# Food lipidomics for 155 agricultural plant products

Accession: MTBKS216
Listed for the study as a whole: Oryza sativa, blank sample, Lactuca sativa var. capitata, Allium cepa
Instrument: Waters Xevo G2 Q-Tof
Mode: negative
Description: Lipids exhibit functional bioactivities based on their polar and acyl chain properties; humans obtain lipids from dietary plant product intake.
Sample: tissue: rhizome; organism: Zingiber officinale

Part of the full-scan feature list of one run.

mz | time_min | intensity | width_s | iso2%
1089.866 | 7.56 | 7.2e2 | 6 | -
144.880 | 7.56 | 3.1e2 | 5 | -
1448.964 | 7.56 | 2.6e2 | 1 | -
763.468 | 7.56 | 1.8e2 | 2 | -
1253.944 | 7.57 | 1.8e2 | 4 | -
124.052 | 7.57 | 1.8e2 | 4 | -
1092.853 | 7.58 | 5.8e2 | 4 | -
943.775 | 7.58 | 4.4e2 | 2 | -
221.845 | 7.58 | 1.9e2 | 2 | -
943.755 | 7.58 | 6.8e2 | 5 | -
1093.831 | 7.58 | 3.8e2 | 2 | -
121.041 | 7.58 | 2.0e2 | 4 | -
299.202 | 7.58 | 5.0e2 | 3 | -
1115.851 | 7.58 | 3.1e2 | 2 | -
197.816 | 7.58 | 2.8e2 | 3 | -
1091.841 | 7.59 | 3.0e2 | 2 | -
1116.872 | 7.59 | 2.9e2 | 3 | -
1153.838 | 7.59 | 2.6e2 | 3 | -
860.673 | 7.59 | 1.8e2 | 3 | -
101.934 | 7.59 | 1.6e2 | 4 | -
672.460 | 7.59 | 5.3e2 | 4 | -
669.450 | 7.59 | 2.8e2 | 2 | -
102.934 | 7.59 | 1.7e2 | 2 | -
1168.879 | 7.60 | 1.8e2 | 2 | -
157.933 | 7.60 | 1.8e2 | 2 | -
134.897 | 7.60 | 1.8e2 | 2 | -
1138.877 | 7.60 | 4.6e2 | 2 | -
1152.900 | 7.60 | 4.3e2 | 1 | -
1139.905 | 7.60 | 2.3e2 | 2 | -
288.758 | 7.60 | 1.9e2 | 2 | -
693.442 | 7.61 | 2.3e2 | 3 | -
1182.911 | 7.61 | 4.4e2 | 1 | -
1180.848 | 7.61 | 3.3e2 | 2 | -
199.808 | 7.61 | 3.1e2 | 3 | -
142.884 | 7.61 | 2.8e2 | 2 | -
1093.851 | 7.61 | 2.2e2 | 2 | -
139.009 | 7.61 | 1.6e2 | 1 | -
672.469 | 7.63 | 4.2e2 | 2 | -
699.490 | 7.63 | 3.7e2 | 4 | -
219.848 | 7.63 | 3.1e2 | 4 | -
1168.870 | 7.63 | 2.2e2 | 3 | -
1185.826 | 7.63 | 2.2e2 | 3 | -
696.463 | 7.63 | 4.9e2 | 5 | -
123.057 | 7.63 | 1.7e2 | 3 | -
669.455 | 7.63 | 3.3e2 | 3 | -
322.719 | 7.64 | 3.5e2 | 4 | -
320.718 | 7.64 | 2.9e2 | 3 | -
943.737 | 7.64 | 2.2e2 | 2 | -
121.044 | 7.64 | 4.0e2 | 1 | -
300.203 | 7.65 | 3.3e2 | 2 | -
137.005 | 7.65 | 2.8e2 | 2 | -
669.442 | 7.65 | 4.0e2 | 2 | -
324.716 | 7.66 | 2.3e2 | 1 | -
1153.906 | 7.67 | 4.4e2 | 2 | -
1182.923 | 7.67 | 3.0e2 | 1 | -
200.858 | 7.67 | 2.1e2 | 2 | -
1115.857 | 7.67 | 4.1e2 | 2 | -
673.476 | 7.67 | 4.0e2 | 2 | -
197.810 | 7.67 | 3.1e2 | 2 | -
144.882 | 7.68 | 5.1e2 | 2 | -
1183.899 | 7.68 | 4.8e2 | 2 | -
1139.890 | 7.68 | 4.6e2 | 3 | -
485.284 | 7.68 | 1.6e2 | 3 | -
1138.869 | 7.68 | 4.6e2 | 3 | -
1117.873 | 7.68 | 3.8e2 | 3 | -
144.887 | 7.68 | 3.6e2 | 3 | -
195.810 | 7.68 | 2.9e2 | 1 | -
1180.870 | 7.68 | 1.9e2 | 3 | -
673.484 | 7.69 | 4.8e2 | 1 | -
1447.954 | 7.69 | 3.1e2 | 1 | -
137.035 | 7.69 | 1.8e2 | 2 | -
197.806 | 7.69 | 5.2e2 | 3 | -
697.466 | 7.69 | 3.5e2 | 4 | -
1154.900 | 7.69 | 2.9e2 | 1 | -
698.482 | 7.70 | 2.6e2 | 2 | -
187.941 | 7.70 | 2.1e2 | 2 | -
1068.836 | 7.70 | 1.8e2 | 6 | -
771.395 | 7.70 | 1.7e2 | 3 | -
1140.893 | 7.70 | 1.6e2 | 2 | -
696.476 | 7.70 | 4.1e2 | 2 | -
1183.888 | 7.70 | 2.5e2 | 2 | -
157.931 | 7.70 | 1.8e2 | 3 | -
299.203 | 7.71 | 6.4e2 | 4 | -
1117.897 | 7.71 | 3.6e2 | 2 | -
142.885 | 7.71 | 2.4e2 | 2 | -
1104.854 | 7.71 | 2.1e2 | 2 | -
1204.848 | 7.71 | 2.0e2 | 2 | -
1138.882 | 7.71 | 7.8e2 | 3 | -
1116.873 | 7.71 | 4.9e2 | 2 | -
1139.859 | 7.71 | 4.6e2 | 2 | -
1143.886 | 7.72 | 3.4e2 | 3 | -
1141.896 | 7.72 | 7.4e2 | 4 | -
219.848 | 7.72 | 1.9e2 | 2 | -
699.496 | 7.73 | 3.6e2 | 2 | -
322.716 | 7.73 | 2.7e2 | 2 | -
739.459 | 7.73 | 1.8e2 | 3 | -
139.005 | 7.73 | 1.6e2 | 2 | -
1067.832 | 7.73 | 2.2e2 | 2 | -
697.478 | 7.74 | 2.5e2 | 2 | -
693.457 | 7.74 | 3.6e2 | 3 | -
673.490 | 7.75 | 4.4e2 | 1 | -
1150.878 | 7.75 | 1.7e2 | 2 | -
148.052 | 7.75 | 1.7e2 | 4 | -
1067.818 | 7.75 | 2.9e2 | 2 | -
101.934 | 7.75 | 2.3e2 | 5 | -
1105.852 | 7.76 | 5.1e2 | 3 | -
802.558 | 7.76 | 1.6e2 | 2 | -
672.473 | 7.76 | 8.1e2 | 6 | -
696.470 | 7.76 | 4.9e2 | 4 | -
201.955 | 7.76 | 3.7e2 | 2 | -
669.448 | 7.76 | 3.6e2 | 7 | -
957.770 | 7.77 | 5.6e2 | 4 | -
299.198 | 7.77 | 3.6e2 | 4 | -
734.450 | 7.77 | 1.9e2 | 2 | -
1138.865 | 7.77 | 2.7e2 | 2 | -
200.858 | 7.78 | 2.1e2 | 2 | -
187.941 | 7.78 | 3.0e2 | 3 | -
958.782 | 7.79 | 4.7e2 | 3 | -
195.812 | 7.79 | 3.3e2 | 6 | -
219.846 | 7.79 | 2.6e2 | 2 | -
670.459 | 7.79 | 1.6e2 | 3 | -
1139.872 | 7.79 | 2.8e2 | 2 | -
863.684 | 7.80 | 2.8e2 | 5 | -
106.040 | 7.80 | 3.2e2 | 2 | -
159.975 | 7.80 | 3.0e2 | 2 | -
221.844 | 7.80 | 2.5e2 | 3 | -
826.555 | 7.80 | 1.7e2 | 3 | -
197.810 | 7.81 | 5.8e2 | 2 | -
199.808 | 7.81 | 3.3e2 | 4 | -
673.475 | 7.82 | 3.9e2 | 2 | -
734.467 | 7.82 | 2.4e2 | 3 | -
180.844 | 7.82 | 4.7e2 | 3 | -
144.882 | 7.82 | 3.6e2 | 4 | -
134.037 | 7.82 | 3.0e2 | 1 | -
142.885 | 7.82 | 2.9e2 | 1 | -
900.800 | 7.82 | 2.2e2 | 5 | -
693.453 | 7.82 | 1.8e2 | 2 | -
320.719 | 7.83 | 1.9e2 | 3 | -
670.465 | 7.83 | 1.9e2 | 2 | -
862.690 | 7.83 | 5.7e2 | 3 | -
1091.859 | 7.83 | 4.7e2 | 3 | -
322.719 | 7.83 | 2.9e2 | 7 | -
101.939 | 7.83 | 1.6e2 | 2 | -
1150.870 | 7.84 | 3.2e2 | 1 | -
148.053 | 7.84 | 1.7e2 | 2 | -
299.204 | 7.84 | 4.8e2 | 2 | -
197.806 | 7.84 | 4.1e2 | 2 | -
123.054 | 7.84 | 2.4e2 | 2 | -
758.472 | 7.84 | 2.4e2 | 3 | -
146.966 | 7.84 | 1.8e2 | 9 | -
750.632 | 7.85 | 4.7e2 | 2 | -
1150.891 | 7.85 | 2.7e2 | 3 | -
694.460 | 7.85 | 1.9e2 | 2 | -
734.455 | 7.85 | 3.0e2 | 5 | -
1166.906 | 7.85 | 1.6e2 | 1 | -
180.837 | 7.86 | 7.4e2 | 1 | -
142.882 | 7.86 | 3.7e2 | 5 | -
957.792 | 7.87 | 2.7e2 | 2 | -
324.709 | 7.87 | 1.7e2 | 2 | -
1153.874 | 7.88 | 1.6e2 | 3 | -
322.714 | 7.89 | 2.5e2 | 2 | -
1139.883 | 7.89 | 2.1e2 | 3 | -
699.494 | 7.89 | 2.6e2 | 2 | -
1155.875 | 7.89 | 1.9e2 | 2 | -
485.281 | 7.90 | 1.6e2 | 2 | -
1180.876 | 7.90 | 3.7e2 | 3 | -
144.879 | 7.90 | 3.5e2 | 3 | -
142.880 | 7.90 | 2.9e2 | 2 | -
696.474 | 7.91 | 6.5e2 | 6 | -
134.043 | 7.91 | 2.6e2 | 2 | -
320.719 | 7.91 | 2.8e2 | 2 | -
1156.885 | 7.91 | 1.9e2 | 2 | -
1202.857 | 7.92 | 3.7e2 | 2 | -
221.843 | 7.92 | 3.5e2 | 2 | -
195.811 | 7.92 | 3.5e2 | 1 | -
1215.859 | 7.92 | 2.1e2 | 2 | -
1217.854 | 7.94 | 3.3e2 | 2 | -
195.807 | 7.94 | 1.8e2 | 2 | -
157.932 | 7.94 | 1.7e2 | 2 | -
697.487 | 7.94 | 2.8e2 | 2 | -
693.460 | 7.94 | 2.4e2 | 5 | -
109.041 | 7.95 | 8.2e2 | 2 | -
1186.889 | 7.95 | 3.0e2 | 4 | -
973.802 | 7.95 | 1.7e2 | 2 | -
1143.917 | 7.95 | 6.3e2 | 2 | 87
127.049 | 7.95 | 2.6e2 | 2 | -
219.842 | 7.95 | 1.9e2 | 4 | -
151.050 | 7.95 | 2.0e2 | 2 | -
1120.864 | 7.96 | 4.9e2 | 2 | -
669.442 | 7.96 | 2.4e2 | 2 | -
180.839 | 7.96 | 8.1e2 | 10 | -
120.056 | 7.97 | 2.1e2 | 3 | -
758.467 | 7.97 | 1.7e2 | 3 | -
1180.887 | 7.97 | 5.8e2 | 1 | -
1181.924 | 7.97 | 4.3e2 | 2 | -
1143.900 | 7.97 | 6.2e2 | 2 | -
299.202 | 7.97 | 6.2e2 | 8 | -
322.713 | 7.97 | 1.7e2 | 2 | -
201.960 | 7.98 | 2.0e2 | 3 | -
107.025 | 7.98 | 1.7e2 | 2 | -
672.459 | 7.98 | 7.9e2 | 4 | -
1164.876 | 7.98 | 3.2e2 | 3 | -
989.770 | 7.99 | 1.6e2 | 3 | -
123.058 | 7.99 | 3.0e2 | 1 | -
962.784 | 8.00 | 3.9e2 | 2 | -
961.758 | 8.00 | 4.6e2 | 3 | -
485.291 | 8.00 | 1.9e2 | 2 | -
300.203 | 8.00 | 3.4e2 | 1 | -
961.774 | 8.01 | 6.6e2 | 2 | -
1180.920 | 8.02 | 3.1e2 | 2 | -
989.791 | 8.02 | 1.9e2 | 3 | -
322.722 | 8.02 | 3.2e2 | 3 | -
672.475 | 8.03 | 5.5e2 | 2 | -
320.715 | 8.03 | 2.8e2 | 8 | -
673.494 | 8.03 | 2.1e2 | 1 | -
693.450 | 8.04 | 4.2e2 | 2 | -
146.880 | 8.04 | 1.8e2 | 2 | -
144.879 | 8.04 | 2.0e2 | 2 | -
1180.942 | 8.05 | 2.4e2 | 2 | -
734.471 | 8.05 | 2.1e2 | 4 | -
669.443 | 8.05 | 3.2e2 | 7 | -
142.882 | 8.05 | 2.7e2 | 2 | -
1164.890 | 8.05 | 3.5e2 | 5 | -
758.461 | 8.05 | 2.7e2 | 3 | -
1181.927 | 8.06 | 2.6e2 | 3 | -
257.816 | 8.06 | 2.6e2 | 2 | -
670.458 | 8.07 | 3.7e2 | 2 | -
299.205 | 8.07 | 5.4e2 | 3 | -
123.059 | 8.07 | 2.1e2 | 2 | -
1132.895 | 8.08 | 3.2e2 | 2 | -
199.804 | 8.08 | 2.9e2 | 2 | -
699.492 | 8.08 | 2.0e2 | 1 | -
123.054 | 8.08 | 1.9e2 | 2 | -
109.035 | 8.08 | 3.2e2 | 3 | -
322.719 | 8.08 | 2.7e2 | 2 | -
693.453 | 8.09 | 1.7e2 | 2 | -
1180.906 | 8.09 | 1.7e2 | 2 | -
144.882 | 8.10 | 3.8e2 | 6 | -
672.477 | 8.10 | 6.6e2 | 2 | -
125.039 | 8.10 | 1.6e2 | 2 | -
802.553 | 8.11 | 2.2e2 | 2 | -
231.930 | 8.11 | 4.7e2 | 2 | -
673.471 | 8.11 | 3.2e2 | 4 | -
320.716 | 8.11 | 3.1e2 | 2 | -
219.847 | 8.11 | 3.1e2 | 6 | -
319.230 | 8.12 | 1.6e2 | 2 | -
1131.902 | 8.12 | 6.9e2 | 6 | -
322.717 | 8.12 | 3.3e2 | 5 | -
123.056 | 8.12 | 2.3e2 | 1 | -
180.840 | 8.13 | 7.7e2 | 5 | -
1119.887 | 8.13 | 1.7e2 | 2 | -
669.459 | 8.13 | 4.8e2 | 2 | -
130.041 | 8.13 | 2.3e2 | 2 | -
146.967 | 8.13 | 1.9e2 | 3 | -
1121.898 | 8.13 | 1.6e2 | 4 | -
1167.893 | 8.14 | 1.6e2 | 4 | -
127.049 | 8.14 | 2.8e2 | 1 | -
109.040 | 8.15 | 6.6e2 | 11 | -
693.460 | 8.15 | 3.0e2 | 2 | -
674.480 | 8.15 | 2.1e2 | 2 | -
758.462 | 8.15 | 2.1e2 | 1 | -
430.621 | 8.16 | 1.7e2 | 1 | -
1119.898 | 8.17 | 8.2e2 | 4 | -
693.446 | 8.17 | 3.1e2 | 4 | -
670.454 | 8.17 | 2.0e2 | 3 | -
1002.798 | 8.18 | 2.1e2 | 2 | -
673.477 | 8.18 | 3.4e2 | 2 | -
1120.907 | 8.19 | 5.1e2 | 5 | -
985.810 | 8.19 | 4.4e2 | 3 | -
758.466 | 8.19 | 2.2e2 | 3 | -
101.934 | 8.19 | 2.2e2 | 2 | -
696.466 | 8.19 | 7.4e2 | 3 | -
699.500 | 8.20 | 2.4e2 | 3 | -
159.974 | 8.20 | 2.4e2 | 2 | -
322.724 | 8.20 | 1.9e2 | 2 | -
199.808 | 8.21 | 1.9e2 | 2 | -
107.026 | 8.21 | 1.6e2 | 9 | -
697.483 | 8.21 | 4.3e2 | 4 | -
136.053 | 8.21 | 1.7e2 | 2 | -
197.809 | 8.21 | 4.8e2 | 6 | -
693.448 | 8.21 | 4.3e2 | 1 | -
219.844 | 8.21 | 3.1e2 | 1 | -
320.712 | 8.21 | 2.2e2 | 4 | -
986.813 | 8.22 | 4.6e2 | 3 | -
1121.892 | 8.22 | 2.4e2 | 3 | -
116.929 | 8.23 | 1.6e2 | 3 | -
985.800 | 8.24 | 5.3e2 | 3 | -
195.812 | 8.24 | 3.8e2 | 4 | -
1003.796 | 8.24 | 1.7e2 | 1 | -
735.457 | 8.24 | 1.7e2 | 2 | -
195.815 | 8.25 | 3.6e2 | 2 | -
144.885 | 8.25 | 3.4e2 | 2 | -
199.805 | 8.25 | 3.0e2 | 2 | -
101.934 | 8.25 | 2.2e2 | 1 | -
137.023 | 8.25 | 1.8e2 | 2 | -
669.449 | 8.26 | 2.9e2 | 3 | -
987.788 | 8.26 | 2.4e2 | 2 | -
693.449 | 8.26 | 2.9e2 | 2 | -
239.134 | 8.26 | 2.2e2 | 2 | -
299.199 | 8.26 | 5.2e2 | 2 | -
144.881 | 8.26 | 3.6e2 | 4 | -
736.469 | 8.26 | 2.4e2 | 2 | -
221.845 | 8.26 | 2.3e2 | 1 | -
146.968 | 8.26 | 2.2e2 | 2 | -
669.438 | 8.28 | 2.4e2 | 2 | -
878.801 | 8.28 | 2.0e2 | 2 | -
734.445 | 8.29 | 2.7e2 | 1 | -
758.464 | 8.29 | 3.7e2 | 2 | -
1268.986 | 8.30 | 2.9e2 | 2 | -
221.844 | 8.30 | 1.9e2 | 2 | -
673.476 | 8.31 | 5.4e2 | 2 | -
146.964 | 8.31 | 1.6e2 | 3 | -
187.942 | 8.31 | 1.7e2 | 3 | -
1146.920 | 8.31 | 7.6e2 | 5 | -
142.882 | 8.31 | 3.2e2 | 4 | -
670.442 | 8.31 | 2.0e2 | 2 | -
324.721 | 8.32 | 3.3e2 | 2 | -
758.440 | 8.32 | 1.6e2 | 2 | -
320.714 | 8.33 | 2.7e2 | 5 | -
146.965 | 8.34 | 2.3e2 | 1 | -
195.811 | 8.34 | 4.9e2 | 3 | -
734.468 | 8.34 | 3.1e2 | 2 | -
299.197 | 8.34 | 5.4e2 | 3 | -
106.041 | 8.34 | 2.9e2 | 2 | -
1147.933 | 8.34 | 2.2e2 | 2 | -
219.843 | 8.35 | 4.4e2 | 3 | -
144.880 | 8.35 | 4.6e2 | 2 | -
672.467 | 8.36 | 8.2e2 | 4 | -
299.204 | 8.36 | 7.2e2 | 4 | -
1134.930 | 8.36 | 2.0e2 | 2 | -
187.942 | 8.36 | 1.7e2 | 4 | -
148.049 | 8.36 | 1.8e2 | 2 | -
697.495 | 8.37 | 4.7e2 | 1 | -
734.458 | 8.37 | 2.7e2 | 2 | -
142.884 | 8.37 | 2.4e2 | 1 | -
693.449 | 8.37 | 3.7e2 | 5 | -
159.973 | 8.38 | 5.0e2 | 2 | -
101.935 | 8.38 | 1.6e2 | 3 | -
669.444 | 8.39 | 3.5e2 | 4 | -
219.848 | 8.39 | 3.5e2 | 3 | -
693.459 | 8.39 | 2.6e2 | 3 | -
199.802 | 8.39 | 2.1e2 | 2 | -
696.474 | 8.41 | 4.1e2 | 2 | -
127.051 | 8.41 | 4.3e2 | 2 | -
101.936 | 8.41 | 2.1e2 | 2 | -
121.041 | 8.41 | 2.1e2 | 3 | -
803.565 | 8.41 | 2.0e2 | 3 | -
299.198 | 8.42 | 6.4e2 | 2 | -
109.040 | 8.42 | 5.8e2 | 2 | -
673.456 | 8.43 | 2.2e2 | 2 | -
141.021 | 8.43 | 1.6e2 | 1 | -
123.055 | 8.43 | 3.1e2 | 1 | -
485.281 | 8.44 | 2.5e2 | 1 | -
802.564 | 8.44 | 2.1e2 | 2 | -
144.881 | 8.44 | 3.6e2 | 2 | -
1001.813 | 8.45 | 4.5e2 | 1 | -
299.207 | 8.46 | 3.9e2 | 4 | -
673.482 | 8.46 | 3.6e2 | 3 | -
734.468 | 8.46 | 2.6e2 | 3 | -
1000.831 | 8.46 | 7.1e2 | 5 | -
322.716 | 8.47 | 2.7e2 | 3 | -
195.812 | 8.48 | 3.8e2 | 5 | -
134.897 | 8.48 | 2.1e2 | 2 | -
699.499 | 8.48 | 3.3e2 | 2 | -
123.054 | 8.48 | 1.9e2 | 1 | -
696.474 | 8.49 | 5.1e2 | 4 | -
756.440 | 8.49 | 3.8e2 | 2 | -
109.043 | 8.49 | 5.6e2 | 3 | -
669.448 | 8.49 | 4.5e2 | 2 | -
138.026 | 8.50 | 3.5e2 | 2 | -
136.049 | 8.50 | 2.4e2 | 2 | -
102.931 | 8.50 | 1.7e2 | 2 | -
199.807 | 8.52 | 3.0e2 | 3 | -
164.049 | 8.52 | 2.9e2 | 2 | -
197.806 | 8.53 | 4.8e2 | 3 | -
320.713 | 8.53 | 3.7e2 | 4 | -
144.884 | 8.53 | 5.4e2 | 1 | -
124.053 | 8.54 | 1.9e2 | 2 | -
696.462 | 8.54 | 4.6e2 | 4 | -
261.893 | 8.54 | 1.7e2 | 1 | -
121.037 | 8.55 | 1.8e2 | 3 | -
130.040 | 8.55 | 1.7e2 | 1 | -
101.936 | 8.55 | 1.6e2 | 2 | -
322.712 | 8.56 | 2.1e2 | 2 | -
180.838 | 8.56 | 4.8e2 | 2 | -
106.042 | 8.56 | 3.1e2 | 2 | -
693.446 | 8.56 | 2.2e2 | 3 | -
144.882 | 8.57 | 3.7e2 | 3 | -
195.816 | 8.58 | 2.5e2 | 2 | -
322.717 | 8.58 | 2.2e2 | 2 | -
672.466 | 8.58 | 7.9e2 | 6 | -
697.478 | 8.58 | 3.4e2 | 4 | -
162.893 | 8.58 | 2.2e2 | 2 | -
734.455 | 8.58 | 2.6e2 | 1 | -
699.501 | 8.59 | 3.0e2 | 3 | -
219.848 | 8.59 | 2.3e2 | 1 | -
1147.909 | 8.59 | 2.3e2 | 2 | -
123.055 | 8.61 | 2.7e2 | 2 | -
758.476 | 8.62 | 1.9e2 | 3 | -
195.812 | 8.62 | 4.1e2 | 3 | -
